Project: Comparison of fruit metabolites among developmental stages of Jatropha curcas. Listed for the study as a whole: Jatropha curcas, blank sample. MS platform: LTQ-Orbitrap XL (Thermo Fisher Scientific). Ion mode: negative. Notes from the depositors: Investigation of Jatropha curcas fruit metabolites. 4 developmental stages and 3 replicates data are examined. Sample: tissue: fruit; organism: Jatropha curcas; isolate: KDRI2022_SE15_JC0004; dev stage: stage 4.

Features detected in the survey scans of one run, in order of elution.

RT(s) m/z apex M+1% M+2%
490 473.150 1.6e5 - -
490 1179.430 1.5e5 - -
490 1033.345 1.2e5 41 -
490 919.314 1.1e5 - -
490 445.001 8.2e4 - -
491 545.134 9.1e4 - -
493 407.046 2.9e5 23 -
493 103.004 1.5e5 - -
495 219.051 3.8e5 - -
495 269.051 9.1e4 - -
496 128.959 3.9e5 - -
496 387.113 3.3e5 15 -
496 643.171 2.0e5 - -
496 249.061 8.8e4 - -
496 257.175 8.3e4 - -
498 432.062 1.7e5 28 -
498 660.396 1.6e5 - -
498 187.036 8.6e4 - -
500 188.056 8.4e4 - -
500 1135.655 7.7e4 - -
502 1145.683 4.6e5 - -
502 290.087 1.7e5 - -
502 742.066 1.4e5 35 -
502 1319.646 1.1e5 - -
502 1321.645 8.5e4 - -
504 659.393 4.6e5 - -
504 438.096 2.0e5 23 -
505 697.210 6.5e5 38 7
505 173.045 3.0e5 - -
505 304.112 1.5e5 - -
505 1448.786 1.5e5 88 -
505 522.153 1.0e5 - -
505 1049.287 9.4e4 59 -
505 112.985 8.6e4 - -
505 833.357 7.7e4 - -
507 440.927 3.4e5 17 43
507 145.014 3.1e5 - -
507 1146.687 3.0e5 42 -
507 1178.427 2.8e5 - -
507 384.078 2.3e5 15 41
507 865.295 1.2e5 - -
507 572.064 7.8e4 - -
507 268.961 7.6e4 - -
509 875.324 6.8e5 32 -
509 568.070 5.8e5 27 76
509 528.164 3.3e5 21 -
509 438.930 2.5e5 - -
509 421.134 2.1e5 - -
509 399.024 2.1e5 - -
509 215.032 1.8e5 - -
509 171.041 1.4e5 - -
509 401.021 1.3e5 - -
509 962.495 1.1e5 - -
509 302.923 8.2e4 - -
509 491.160 7.7e4 - -
511 164.950 1.5e5 - -
512 482.159 1.3e5 - -
512 225.065 1.0e5 - -
512 1320.651 8.2e4 - -
514 221.962 2.6e5 - -
514 362.996 1.9e5 - -
514 322.122 1.1e5 - -
516 578.083 1.3e5 35 -
516 395.046 8.9e4 - -
516 318.970 8.8e4 - -
516 313.113 8.5e4 - -
518 254.114 8.1e4 - -
518 899.249 7.7e4 - -
519 274.980 2.2e5 - -
524 420.993 8.2e4 - -
524 436.965 7.8e4 - -
526 650.983 2.5e5 - -
526 533.134 1.8e5 25 -
528 423.000 1.9e5 - -
530 407.004 3.7e5 16 -
530 1023.350 1.7e5 - -
531 191.015 4.0e5 - -
531 191.013 2.4e5 - -
531 435.957 2.0e5 - -
531 191.034 8.4e4 - -
533 405.027 6.4e5 - -
533 422.005 3.6e5 - -
533 191.008 1.5e5 - -
533 191.038 8.8e4 - -
533 635.010 8.2e4 - -
533 1077.297 7.8e4 51 -
535 597.054 2.9e5 22 -
535 191.030 1.7e5 - -
535 481.022 8.7e4 - -
535 190.998 7.8e4 - -
536 191.025 3.2e5 - -
536 191.012 2.3e5 - -
536 191.011 2.2e5 - -
536 191.029 2.1e5 - -
536 628.991 1.8e5 25 -
536 191.031 1.5e5 - -
536 191.056 1.3e5 - -
536 191.035 1.1e5 - -
538 173.009 6.7e5 - -
538 599.030 3.2e5 21 -
538 191.028 1.9e5 - -
538 191.003 1.0e5 - -
538 191.037 7.8e4 - -
540 191.015 5.3e5 9 -
540 288.986 2.7e5 - -
540 191.009 1.6e5 - -
540 191.040 9.5e4 - -
540 288.996 9.1e4 - -
540 636.985 7.6e4 - -
540 615.035 7.4e4 - -
541 627.983 2.9e5 - -
541 130.998 7.7e4 - -
543 191.026 3.2e5 - -
543 997.440 1.8e5 55 -
543 154.998 1.5e5 - -
543 615.024 1.1e5 - -
543 191.002 8.6e4 - -
544 191.032 1.3e5 - -
544 190.981 8.2e4 - -
548 805.413 4.8e5 44 12
548 191.006 1.3e5 - -
548 406.031 9.9e4 - -
549 235.045 8.4e4 - -
551 420.993 7.4e4 - -
553 1251.327 8.8e4 - -
554 234.983 8.1e4 - -
556 577.573 7.5e4 - -
561 191.056 1.5e5 - -
561 188.056 1.2e5 - -
565 659.392 3.9e5 - -
565 274.980 2.4e5 - -
565 1449.789 1.1e5 - -
566 350.097 1.5e5 - -
566 304.112 1.1e5 - -
566 962.496 1.0e5 51 -
566 1319.646 9.9e4 - -
568 222.956 4.8e5 11 -
568 1178.426 2.4e5 63 28
568 578.083 1.8e5 22 -
568 438.096 1.2e5 - -
568 399.024 1.2e5 - -
568 432.062 9.7e4 - -
568 865.294 9.1e4 - -
568 208.063 7.8e4 - -
570 697.210 5.7e5 39 -
570 440.927 3.3e5 21 52
570 438.930 3.0e5 20 -
570 215.032 1.2e5 - -
570 1448.785 9.8e4 - -
570 199.024 8.1e4 - -
570 112.985 7.8e4 - -
571 568.070 5.8e5 21 66
571 875.323 5.6e5 45 12
571 128.959 2.2e5 - -
571 528.164 1.9e5 - -
571 384.078 1.9e5 24 36
571 204.087 1.0e5 - -
571 1049.286 9.4e4 44 -
571 401.021 9.3e4 - -
573 207.059 6.7e5 - -
573 605.191 5.2e5 26 -
573 1145.683 4.2e5 68 -
573 387.113 2.2e5 - -
573 471.134 2.0e5 - -
573 797.218 1.8e5 32 -
573 660.396 1.4e5 - -
573 322.122 7.9e4 - -
575 346.055 4.3e5 - -
575 529.103 2.6e5 - -
575 538.081 2.4e5 - -
575 160.061 1.7e5 - -
575 161.960 7.7e4 - -
577 723.218 6.0e5 - -
577 313.113 3.9e5 - -
577 283.103 2.4e5 - -
577 913.265 1.9e5 - -
577 381.103 1.8e5 - -
577 135.030 1.4e5 - -
577 145.050 1.1e5 - -
578 915.244 3.6e5 - -
578 985.249 2.1e5 - -
580 191.012 2.6e5 - -
580 249.025 7.9e4 - -
582 191.011 3.5e5 - -
582 191.013 3.3e5 - -
582 191.026 2.9e5 - -
582 599.030 2.2e5 23 -
582 191.030 2.0e5 - -
582 191.009 1.9e5 - -
582 1023.350 1.5e5 28 -
582 383.053 1.4e5 - -
582 191.007 1.3e5 - -
582 191.039 1.2e5 - -
582 191.034 1.1e5 - -
582 191.004 1.1e5 - -
582 191.002 9.4e4 - -
582 191.000 9.0e4 - -
582 191.041 7.5e4 - -
583 147.030 5.1e5 - -
583 154.998 1.6e5 - -
